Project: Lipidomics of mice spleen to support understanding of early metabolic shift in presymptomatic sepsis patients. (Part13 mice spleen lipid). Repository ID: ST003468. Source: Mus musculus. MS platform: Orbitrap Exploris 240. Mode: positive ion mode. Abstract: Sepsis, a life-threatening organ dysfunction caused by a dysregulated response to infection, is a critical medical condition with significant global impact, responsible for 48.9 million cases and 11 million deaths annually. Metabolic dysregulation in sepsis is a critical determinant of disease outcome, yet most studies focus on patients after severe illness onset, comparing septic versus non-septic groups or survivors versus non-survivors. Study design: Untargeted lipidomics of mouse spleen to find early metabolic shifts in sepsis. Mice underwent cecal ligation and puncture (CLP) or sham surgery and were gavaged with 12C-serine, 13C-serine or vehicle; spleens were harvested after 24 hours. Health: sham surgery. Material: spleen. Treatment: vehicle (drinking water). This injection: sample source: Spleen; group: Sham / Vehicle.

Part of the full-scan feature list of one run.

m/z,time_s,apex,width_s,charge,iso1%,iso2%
728.604,611,4.8e5,9,1,54,-
1026.283,612,2.2e6,10,1,93,90
787.699,612,5.0e5,9,-,-,-
968.213,612,4.5e5,9,1,91,-
834.598,612,4.1e5,16,1,62,-
1011.250,612,3.9e5,10,-,-,-
1040.300,612,1.8e6,11,1,90,91
758.569,612,6.9e5,4,1,61,-
782.567,612,6.0e5,6,-,-,-
818.608,612,3.5e5,12,1,64,-
740.518,614,3.5e5,14,1,39,-
814.623,615,1.6e6,14,1,20,-
663.496,615,4.8e5,9,1,44,27
658.540,616,8.2e5,10,-,-,-
613.481,617,1.8e6,9,1,45,11
629.454,617,1.4e6,9,1,40,14
537.395,617,6.4e5,9,1,45,-
679.471,617,3.9e5,8,-,-,-
608.525,618,3.2e6,9,1,40,8
1072.234,618,2.0e6,9,-,-,-
1074.234,618,1.9e6,9,-,-,-
1087.251,618,6.5e5,9,-,-,-
560.471,618,5.8e5,8,1,35,-
1089.248,618,4.1e5,11,1,61,31
650.573,618,3.6e5,7,1,42,-
1100.266,618,3.0e6,10,1,96,99
782.569,618,1.7e6,3,1,47,-
758.570,618,1.5e6,3,1,52,-
862.632,618,1.0e6,13,1,56,-
784.583,618,6.9e5,3,-,-,-
636.557,618,6.6e5,9,1,51,-
532.440,618,5.2e5,10,1,28,-
588.502,618,5.0e5,8,1,41,-
732.552,618,4.9e5,3,1,56,-
515.414,618,4.5e5,8,1,34,-
574.487,618,3.5e5,8,1,38,-
659.545,618,3.3e5,10,-,-,-
728.230,619,1.1e6,9,1,60,47
1086.249,620,6.0e5,10,-,-,-
1088.249,620,5.6e5,11,-,-,-
1105.263,620,5.2e5,10,-,-,-
1073.235,621,2.1e6,10,-,-,-
1075.232,621,1.1e6,9,1,60,29
776.558,621,4.0e5,12,-,-,-
1070.220,621,3.6e5,3,1,101,-
1044.312,624,3.9e5,2,-,-,-
802.285,625,1.9e6,7,1,78,57
860.236,625,1.5e6,7,1,84,-
1161.233,625,1.1e6,8,-,-,-
891.283,625,1.1e6,8,-,-,-
954.280,625,7.9e5,8,1,75,77
984.311,625,5.8e5,8,-,-,-
848.234,625,5.7e5,7,-,-,-
762.236,625,4.8e5,12,-,-,-
1106.170,626,1.9e6,8,-,-,-
1104.171,626,1.4e6,12,-,-,-
760.237,626,9.7e5,16,-,-,-
839.174,626,9.1e5,10,1,84,90
801.162,626,4.9e5,6,-,-,-
855.149,626,3.5e6,8,1,79,71
1105.171,626,1.7e6,8,-,-,-
820.584,626,5.9e5,7,-,-,-
1132.200,626,4.5e5,7,1,97,98
891.215,626,3.3e5,4,-,-,-
876.267,627,3.6e6,9,1,85,70
890.283,627,1.4e6,7,-,-,-
982.312,627,1.2e6,7,1,69,-
1162.231,627,1.1e6,8,-,-,-
1160.232,627,9.8e5,9,-,-,-
927.251,627,9.3e5,10,1,91,-
1164.230,627,4.8e5,7,-,-,-
223.064,627,3.8e5,4,-,-,-
720.584,627,1.2e6,10,-,-,-
1107.170,627,1.1e6,8,1,53,-
892.284,627,8.8e5,8,1,77,-
812.519,627,8.1e5,12,-,-,-
761.239,627,7.9e5,10,-,-,-
822.190,627,7.1e5,7,-,-,-
388.254,627,3.8e5,9,-,-,-
745.622,629,2.4e6,10,1,43,-
966.250,629,1.4e6,10,-,-,-
744.260,629,9.8e5,10,1,66,43
719.578,629,3.6e6,10,-,-,-
821.191,629,1.9e6,8,-,-,-
874.487,629,8.2e5,13,-,-,-
248.059,629,4.5e5,6,-,-,-
1039.314,630,2.2e6,12,-,-,-
1023.215,630,1.9e6,10,-,-,-
285.010,630,1.3e6,12,-,-,-
806.503,630,1.2e6,12,1,53,-
308.026,630,8.5e5,10,-,-,-
983.264,630,7.8e5,7,-,-,-
929.250,630,5.1e5,9,-,-,-
999.181,631,3.4e6,10,1,97,-
355.070,631,3.0e6,10,1,32,25
299.062,631,3.0e6,10,-,-,-
359.029,631,2.7e6,11,1,37,-
268.978,631,2.1e6,10,-,-,-
1025.300,631,2.0e6,12,-,-,-
841.644,631,1.4e6,10,1,54,-
